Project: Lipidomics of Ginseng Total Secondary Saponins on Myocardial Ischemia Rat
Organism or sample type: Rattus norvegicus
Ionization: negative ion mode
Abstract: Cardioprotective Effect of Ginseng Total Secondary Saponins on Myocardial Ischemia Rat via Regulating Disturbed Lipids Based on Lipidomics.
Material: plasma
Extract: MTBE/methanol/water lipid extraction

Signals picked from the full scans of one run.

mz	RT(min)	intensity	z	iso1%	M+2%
428.765	11.91	1.2e4	-	-	-
915.478	11.91	1.1e4	-	-	-
993.495	11.91	1.0e4	1	56	-
765.577	11.91	6.7e3	-	-	-
941.480	11.91	4.5e3	-	-	-
857.309	11.91	2.6e3	3	195	-
857.265	11.91	1.8e3	2	147	-
858.328	11.91	1.6e3	-	-	-
857.852	11.91	1.5e3	-	-	-
900.577	11.95	1.2e4	1	47	-
864.532	11.95	1.1e4	1	52	-
891.551	11.95	9.6e3	1	63	-
764.524	11.95	5.4e3	-	-	-
891.477	11.95	4.4e3	-	-	-
1010.538	11.95	2.7e3	-	-	-
836.544	11.96	1.3e4	1	61	-
951.523	11.96	7.1e3	-	-	-
918.497	11.96	5.0e3	1	44	-
437.286	11.96	3.5e3	-	-	-
875.540	11.96	3.0e3	-	-	-
759.567	11.98	6.4e3	1	38	-
847.597	11.98	6.0e3	1	58	-
441.767	11.98	5.4e3	-	-	-
782.499	11.98	4.8e3	-	-	-
892.534	11.98	3.5e3	-	-	-
851.732	11.98	1.4e3	-	-	-
716.524	12.00	9.5e3	-	-	-
908.520	12.00	6.7e3	-	-	-
842.527	12.00	5.0e3	-	-	-
889.572	12.00	4.6e3	-	-	-
787.475	12.02	7.8e3	-	-	-
986.537	12.02	7.3e3	-	-	-
868.533	12.02	6.9e3	1	45	-
934.523	12.02	4.8e3	-	-	-
935.541	12.02	4.4e3	-	-	-
745.485	12.02	4.4e3	1	47	-
927.524	12.02	4.1e3	1	57	-
766.540	12.02	4.0e3	-	-	-
738.508	12.02	3.5e3	-	-	-
808.514	12.03	3.9e3	-	-	-
568.362	12.03	2.7e3	-	-	-
850.152	12.03	1.0e3	-	-	-
413.285	12.05	7.9e3	-	-	-
786.509	12.05	7.8e3	1	53	-
540.332	12.05	1.9e3	-	-	-
842.544	12.05	1.9e3	-	-	-
856.549	12.07	5.8e3	-	-	-
784.515	12.07	5.8e3	-	-	-
910.520	12.07	4.5e3	-	-	-
859.576	12.07	1.5e3	-	-	-
868.556	12.10	1.2e4	-	-	-
869.557	12.10	1.1e4	-	-	-
762.507	12.10	6.2e3	-	-	-
851.438	12.10	3.6e3	-	-	-
850.798	12.10	2.9e3	2	66	-
850.309	12.10	2.2e3	-	-	-
851.536	12.12	1.1e4	-	-	-
748.110	12.17	1.2e4	3	195	-
747.874	12.17	1.2e4	-	-	-
747.968	12.17	1.2e4	-	-	-
760.427	12.17	1.1e4	-	-	-
748.093	12.17	1.0e4	3	193	-
747.928	12.17	1.0e4	-	-	-
747.156	12.17	1.0e4	-	-	-
747.954	12.17	9.9e3	-	-	-
749.047	12.17	8.8e3	-	-	-
747.900	12.18	1.4e4	2	140	-
748.701	12.18	1.3e4	-	-	-
747.917	12.18	1.2e4	-	-	-
747.853	12.18	1.2e4	3	78	-
747.886	12.18	1.2e4	-	-	-
748.329	12.18	1.1e4	3	146	-
747.025	12.18	1.1e4	3	212	-
748.900	12.18	8.9e3	-	-	-
748.215	12.18	7.5e3	2	143	-
760.614	12.18	7.3e3	-	-	-
747.233	12.20	1.4e4	2	146	-
747.146	12.20	1.4e4	1	70	-
747.866	12.20	1.4e4	1	58	-
747.812	12.20	1.4e4	3	73	-
747.106	12.20	1.3e4	-	-	-
747.264	12.20	1.3e4	2	145	-
747.893	12.20	1.3e4	2	140	-
748.081	12.20	1.2e4	3	157	-
747.170	12.20	1.2e4	-	-	-
748.825	12.20	9.9e3	3	76	-
748.880	12.20	9.3e3	2	80	-
748.057	12.20	8.1e3	3	199	-
748.067	12.20	8.0e3	3	201	-
746.851	12.20	7.5e3	3	167	-
747.077	12.20	6.6e3	-	-	-
747.201	12.21	1.4e4	-	-	-
747.279	12.21	1.3e4	2	93	-
747.846	12.21	1.3e4	3	75	-
748.772	12.21	1.2e4	-	-	-
747.162	12.21	1.1e4	1	60	67
748.789	12.21	1.0e4	-	-	-
747.826	12.21	1.0e4	2	115	-
748.857	12.21	9.6e3	2	91	-
747.973	12.21	9.1e3	3	85	-
748.050	12.21	9.0e3	3	163	-
748.978	12.21	8.1e3	-	-	-
748.707	12.23	1.3e4	-	-	-
748.378	12.23	1.3e4	3	96	-
748.728	12.23	1.2e4	-	-	-
747.820	12.23	1.2e4	3	86	-
747.946	12.23	1.1e4	3	103	-
747.014	12.23	1.0e4	-	-	-
746.945	12.23	9.2e3	3	181	-
747.920	12.23	9.2e3	3	94	-
746.622	12.23	9.0e3	3	117	-
748.832	12.23	8.5e3	-	-	-
746.903	12.23	6.7e3	3	187	-
746.653	12.23	6.5e3	3	161	-
746.884	12.23	6.2e3	-	-	-
746.798	12.23	6.2e3	3	188	-
747.130	12.24	1.3e4	1	71	-
747.186	12.24	1.2e4	1	52	-
748.796	12.24	1.0e4	-	-	-
747.036	12.24	9.7e3	-	-	-
747.060	12.24	8.4e3	-	-	-
746.376	12.24	8.3e3	3	95	-
746.582	12.24	8.3e3	2	111	-
746.668	12.24	7.6e3	-	-	-
760.642	12.24	6.4e3	-	-	-
747.839	12.26	1.2e4	-	-	-
827.521	12.26	1.2e4	-	-	-
760.579	12.26	1.1e4	-	-	-
760.595	12.26	1.0e4	-	-	-
760.413	12.26	8.5e3	-	-	-
747.859	12.27	9.2e3	3	68	-
826.534	12.29	8.9e3	-	-	-
749.586	12.30	9.4e3	-	-	-
748.081	12.30	5.2e3	-	-	-
803.599	12.32	1.4e4	-	-	-
803.705	12.32	6.6e3	-	-	-
802.249	12.32	6.0e3	2	116	-
760.679	12.35	3.8e3	-	-	-
760.758	12.37	3.4e3	-	-	-
760.412	12.38	9.1e3	-	-	-
760.772	12.38	5.0e3	-	-	-
760.785	12.38	4.9e3	-	-	-
760.236	12.38	3.9e3	2	107	-
927.582	12.40	4.9e3	-	-	-
760.468	12.41	1.2e4	-	-	-
760.444	12.41	8.9e3	-	-	-
760.406	12.41	5.9e3	3	71	-
760.371	12.41	4.7e3	3	107	-
760.664	12.41	4.4e3	-	-	-
760.384	12.41	3.9e3	-	-	-
760.628	12.43	8.1e3	-	-	-
760.398	12.43	6.4e3	-	-	-
761.555	12.43	5.2e3	-	-	-
760.634	12.43	5.0e3	-	-	-
760.687	12.43	4.8e3	-	-	-
760.340	12.43	4.4e3	-	-	-
761.613	12.43	3.7e3	-	-	-
760.254	12.43	2.6e3	-	-	-
899.566	12.45	8.1e3	-	-	-
889.573	12.45	6.5e3	-	-	-
816.549	12.45	3.0e3	-	-	-
747.258	12.45	2.8e3	-	-	-
879.629	12.46	6.4e3	-	-	-
879.465	12.46	5.8e3	-	-	-
880.562	12.46	5.6e3	-	-	-
715.473	12.46	4.3e3	-	-	-
879.065	12.46	3.2e3	-	-	-
740.525	12.48	1.2e4	-	-	-
555.304	12.48	9.8e3	-	-	-
879.528	12.48	6.8e3	-	-	-
762.567	12.48	5.3e3	-	-	-
878.811	12.48	4.6e3	-	-	-
878.952	12.49	3.5e3	-	-	-
837.586	12.51	9.1e3	-	-	-
878.696	12.51	6.7e3	1	40	-
879.165	12.51	3.0e3	3	255	-
864.614	12.53	1.2e4	1	57	-
740.493	12.53	9.4e3	-	-	-
713.475	12.54	1.3e4	1	45	-
795.551	12.54	1.1e4	-	-	-
723.503	12.54	9.4e3	-	-	-
866.593	12.54	8.7e3	1	65	-
774.529	12.54	6.9e3	-	-	-
837.550	12.54	6.7e3	-	-	-
794.548	12.56	1.2e4	-	-	-
863.566	12.56	1.0e4	-	-	-
748.535	12.57	1.2e4	-	-	-
855.000	12.59	7.6e3	-	-	-
854.156	12.59	7.3e3	-	-	-
854.257	12.59	6.1e3	-	-	-
853.472	12.59	2.9e3	-	-	-
880.582	12.61	1.4e4	-	-	-
854.798	12.61	1.2e4	2	70	-
854.833	12.61	1.2e4	-	-	-
854.331	12.61	1.1e4	2	96	-
854.850	12.61	1.1e4	2	75	-
854.814	12.61	1.0e4	2	63	-
854.868	12.61	9.7e3	1	59	-
854.299	12.61	9.6e3	2	147	-
854.859	12.61	9.6e3	1	60	-
854.876	12.61	9.5e3	2	91	-
855.010	12.61	9.1e3	3	88	-
854.982	12.61	8.7e3	2	152	-
854.947	12.61	8.5e3	2	158	-
854.314	12.61	8.5e3	2	138	-
854.929	12.61	8.4e3	3	93	-
854.895	12.61	8.3e3	2	121	-
854.920	12.61	7.7e3	3	101	-
854.955	12.61	7.7e3	3	88	-
855.026	12.61	7.4e3	-	-	-
854.965	12.61	7.2e3	3	119	-
854.938	12.61	7.1e3	2	135	-
855.204	12.61	6.8e3	2	137	-
854.246	12.61	6.4e3	-	-	-
854.236	12.61	6.3e3	-	-	-
855.309	12.61	6.2e3	-	-	-
854.279	12.61	6.1e3	-	-	-
855.223	12.61	5.6e3	2	165	-
855.239	12.61	5.5e3	2	153	-
854.185	12.61	5.2e3	-	-	-
854.193	12.61	4.8e3	-	-	-
855.915	12.61	4.1e3	-	-	-
854.106	12.61	4.0e3	-	-	-
855.161	12.62	8.7e3	3	194	-
855.178	12.62	5.1e3	-	-	-
831.545	12.64	1.4e4	1	82	-
831.830	12.64	5.6e3	-	-	-
830.904	12.64	3.6e3	-	-	-
831.635	12.65	1.3e4	1	29	-
830.812	12.65	8.3e3	-	-	-
831.719	12.65	7.1e3	-	-	-
830.291	12.65	5.8e3	2	157	-
830.847	12.65	5.5e3	-	-	-
831.732	12.65	5.3e3	-	-	-
830.240	12.65	4.8e3	-	-	-
831.780	12.65	3.9e3	-	-	-
830.380	12.67	1.1e4	3	131	-
830.339	12.67	8.8e3	3	224	-
830.314	12.67	8.5e3	2	92	-
830.331	12.67	8.2e3	2	106	-
830.864	12.67	7.6e3	-	-	-
830.283	12.67	7.1e3	2	112	-
830.803	12.67	6.3e3	1	72	-
830.871	12.67	6.1e3	-	-	-
830.946	12.67	5.4e3	-	-	-
749.536	12.68	1.3e4	-	-	-
818.556	12.70	8.2e3	-	-	-
713.473	12.70	6.8e3	-	-	-
718.495	12.72	1.1e4	-	-	-
716.039	12.73	6.0e3	-	-	-
718.508	12.75	1.2e4	-	-	-
716.254	12.75	9.9e3	2	130	-
716.948	12.75	9.7e3	3	82	-
716.960	12.75	8.4e3	3	103	-
716.099	12.75	7.3e3	-	-	-
716.087	12.75	6.4e3	-	-	-
716.106	12.75	6.0e3	-	-	-
715.848	12.75	4.8e3	3	165	-
717.716	12.75	3.5e3	-	-	-
715.591	12.75	3.3e3	-	-	-
716.750	12.76	1.4e4	3	66	-
716.756	12.76	1.3e4	2	65	-
716.285	12.76	1.2e4	2	103	-
716.842	12.76	1.1e4	3	65	-
716.805	12.76	1.1e4	3	65	-
716.235	12.76	1.0e4	2	131	-
716.819	12.76	9.8e3	3	68	-
716.836	12.76	9.8e3	3	75	-
716.855	12.76	9.6e3	3	75	-
716.861	12.76	9.6e3	3	80	-
716.223	12.76	9.5e3	1	72	-
716.874	12.76	9.4e3	3	85	-
716.210	12.76	9.4e3	1	71	-
717.137	12.76	9.1e3	2	92	-
717.104	12.76	9.0e3	3	158	-
716.917	12.76	8.8e3	3	65	-
716.142	12.76	8.7e3	-	-	-
717.128	12.76	8.3e3	3	200	-
716.149	12.76	8.2e3	-	-	-
716.911	12.76	8.2e3	3	101	-
716.880	12.76	8.0e3	3	99	-
716.867	12.76	8.0e3	3	83	-
716.899	12.76	7.9e3	3	90	-
716.161	12.76	7.9e3	-	-	-
717.121	12.76	7.8e3	3	203	-
716.180	12.76	7.8e3	-	-	-
716.936	12.76	7.4e3	3	92	-
717.329	12.76	7.3e3	3	96	-
716.886	12.76	7.1e3	3	90	-
717.086	12.76	7.0e3	3	206	-
716.974	12.76	6.9e3	3	114	-
716.046	12.76	6.3e3	-	-	-
716.058	12.76	6.0e3	-	-	-
716.074	12.76	5.9e3	-	-	-
715.887	12.76	5.5e3	3	149	-
716.094	12.76	5.1e3	-	-	-
716.031	12.76	4.9e3	-	-	-
715.834	12.76	4.8e3	3	190	-
716.006	12.76	4.8e3	-	-	-
715.946	12.76	4.7e3	3	191	-
715.651	12.76	4.0e3	3	123	-
715.714	12.76	3.5e3	3	170	-
715.722	12.76	3.1e3	3	175	-
715.802	12.76	2.9e3	-	-	-
715.737	12.76	2.7e3	3	172	-
716.279	12.78	1.3e4	2	96	-
716.266	12.78	1.3e4	2	107	-
716.811	12.78	1.2e4	3	66	-
716.892	12.78	1.1e4	2	109	-
716.824	12.78	1.1e4	3	76	-
716.923	12.78	1.0e4	3	84	-
716.217	12.78	9.9e3	1	65	-
716.830	12.78	9.7e3	3	73	-
717.006	12.78	9.3e3	3	98	-
716.242	12.78	9.2e3	-	-	-
716.260	12.78	9.0e3	1	64	-
716.849	12.78	8.6e3	3	74	-
716.130	12.78	8.5e3	-	-	-
716.204	12.78	8.5e3	-	-	-
716.192	12.78	8.4e3	-	-	-
716.942	12.78	8.4e3	3	94	-
716.905	12.78	8.1e3	3	88	-
716.081	12.78	7.7e3	-	-	-
716.929	12.78	7.5e3	3	114	-
716.967	12.78	7.3e3	3	108	-
716.118	12.78	7.3e3	-	-	-
717.114	12.78	7.2e3	3	204	-
715.966	12.78	6.2e3	3	188	-
717.186	12.78	6.0e3	2	88	-
717.288	12.78	5.6e3	3	183	-
715.571	12.78	4.8e3	3	135	-
715.359	12.78	4.3e3	2	84	-
717.736	12.78	4.1e3	-	-	-
715.981	12.78	3.7e3	-	-	-
717.863	12.78	3.3e3	-	-	-
716.768	12.80	1.4e4	2	48	-
716.780	12.80	1.4e4	2	58	-
716.955	12.80	8.7e3	3	84	-
716.167	12.80	7.4e3	-	-	-
716.013	12.80	7.4e3	3	210	-
717.653	12.80	7.2e3	-	-	-
762.566	12.80	6.6e3	-	-	-
717.679	12.80	6.1e3	-	-	-
717.093	12.80	6.0e3	3	190	-
716.025	12.80	5.9e3	-	-	-
715.635	12.80	5.0e3	3	90	-
715.775	12.80	4.6e3	3	155	-
715.441	12.80	4.1e3	3	103	-
715.485	12.80	4.0e3	3	103	-
717.890	12.80	4.0e3	-	-	-
715.933	12.80	3.7e3	-	-	-
715.186	12.80	3.2e3	3	197	-
715.343	12.80	3.0e3	-	-	-
715.615	12.80	3.0e3	3	151	-
716.137	12.81	5.4e3	-	-	-
716.000	12.81	4.8e3	-	-	-
801.541	12.83	1.2e4	-	-	-
718.553	12.83	4.4e3	-	-	-
841.645	12.84	1.0e4	-	-	-
752.501	12.84	5.1e3	-	-	-
780.555	12.86	6.3e3	-	-	-
882.599	12.86	4.9e3	-	-	-
691.512	12.86	4.7e3	-	-	-
730.540	12.87	1.2e4	-	-	-
801.500	12.87	5.9e3	-	-	-
820.563	12.87	3.4e3	-	-	-
796.564	12.89	1.4e4	-	-	-
870.623	12.89	7.0e3	-	-	-
794.572	12.91	1.2e4	-	-	-
884.629	12.91	1.1e4	-	-	-
829.618	12.91	5.7e3	1	61	-
878.194	12.91	5.5e3	-	-	-
871.617	12.92	1.4e4	1	69	-
416.309	12.92	1.2e4	-	-	-
820.620	12.92	9.1e3	-	-	-
894.206	12.92	7.7e3	-	-	-
833.686	12.92	4.6e3	-	-	-
832.392	12.92	3.7e3	3	123	-
414.822	12.94	1.3e4	-	-	-
856.842	12.94	4.4e3	-	-	-
855.448	12.94	3.4e3	3	162	-
939.622	12.95	9.7e3	-	-	-
894.673	12.95	9.0e3	1	50	-
856.704	12.95	8.2e3	-	-	-
855.907	12.95	3.1e3	-	-	-
855.925	12.95	3.0e3	-	-	-
926.612	12.97	1.3e4	1	48	-
728.561	12.97	1.2e4	-	-	-
892.644	12.97	9.3e3	1	61	-
848.594	12.97	5.1e3	-	-	-
856.493	12.97	1.8e3	-	-	-
819.616	12.99	1.0e4	-	-	-
913.621	12.99	7.6e3	1	72	-
856.594	12.99	6.3e3	-	-	-
890.567	12.99	5.4e3	-	-	-
968.584	12.99	4.1e3	-	-	-
855.485	12.99	4.1e3	3	100	-
847.582	12.99	3.4e3	-	-	-
881.676	13.00	8.6e3	-	-	-
991.636	13.00	7.9e3	1	52	-
